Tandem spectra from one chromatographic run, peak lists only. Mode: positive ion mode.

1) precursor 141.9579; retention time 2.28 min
peaks <- data.frame(MZ = c(83.0255, 100.0347, 117.9618, 118.0244, 118.9636, 120.0219),
  ab = c(63, 100, 52, 17, 59, 56))

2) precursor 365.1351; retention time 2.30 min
peaks <- data.frame(MZ = c(206.9432, 253.9467, 289.0386, 302.9368, 320.9822, 322.9548, 331.2202, 355.0341),
  ab = c(100, 49, 77, 7, 44, 56, 32, 75))

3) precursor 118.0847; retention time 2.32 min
peaks <- data.frame(MZ = c(98.9579, 112.4823, 113.6003, 118.0863),
  ab = c(15, 24, 25, 100))

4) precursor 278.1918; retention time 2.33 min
peaks <- data.frame(MZ = c(205.0999, 225.0592, 235.9510, 258.9222, 268.9171, 276.1797),
  ab = c(61, 100, 58, 63, 16, 16))

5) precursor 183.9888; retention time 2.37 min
peaks <- data.frame(MZ = c(97.9658, 107.9496, 113.9657, 123.0748, 141.9584, 159.9660, 160.0040, 167.9715, 177.9735, 178.9827),
  ab = c(24, 35, 58, 24, 34, 100, 31, 37, 33, 24))

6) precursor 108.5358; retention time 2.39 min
peaks <- data.frame(MZ = c(97.5076, 98.0150, 98.5111, 98.5649, 98.5826, 99.4689, 99.7904, 100.1640),
  ab = c(17, 15, 100, 5, 8, 5, 6, 6))

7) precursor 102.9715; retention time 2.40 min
peaks <- data.frame(MZ = c(79.0154, 84.9612, 90.5250, 97.0277, 99.5284),
  ab = c(100, 52, 54, 55, 46))

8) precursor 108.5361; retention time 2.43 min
peaks <- data.frame(MZ = c(87.0064, 90.9478, 96.0080),
  ab = c(92, 63, 100))

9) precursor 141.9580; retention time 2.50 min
peaks <- data.frame(MZ = c(81.9439, 83.0181, 98.0601, 98.9500, 102.0354, 111.0381, 139.9780),
  ab = c(51, 48, 61, 63, 100, 76, 66))

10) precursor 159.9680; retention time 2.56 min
peaks <- data.frame(MZ = c(117.0566, 125.9896, 131.9791, 140.9935, 141.9558, 141.9724, 159.9703),
  ab = c(43, 36, 51, 34, 39, 33, 100))

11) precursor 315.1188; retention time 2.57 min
peaks <- data.frame(MZ = c(149.0606, 195.0648, 222.0068, 232.2766, 260.9573, 289.0924, 299.2526, 302.7878),
  ab = c(100, 3, 28, 3, 29, 14, 11, 15))

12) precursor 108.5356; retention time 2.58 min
peaks <- data.frame(MZ = c(86.0226, 87.0008, 90.9458, 94.0102),
  ab = c(100, 69, 69, 90))

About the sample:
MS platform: maXis
Run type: blank
Method: C18 positive ESI, maXis Q-TOF
Dataset: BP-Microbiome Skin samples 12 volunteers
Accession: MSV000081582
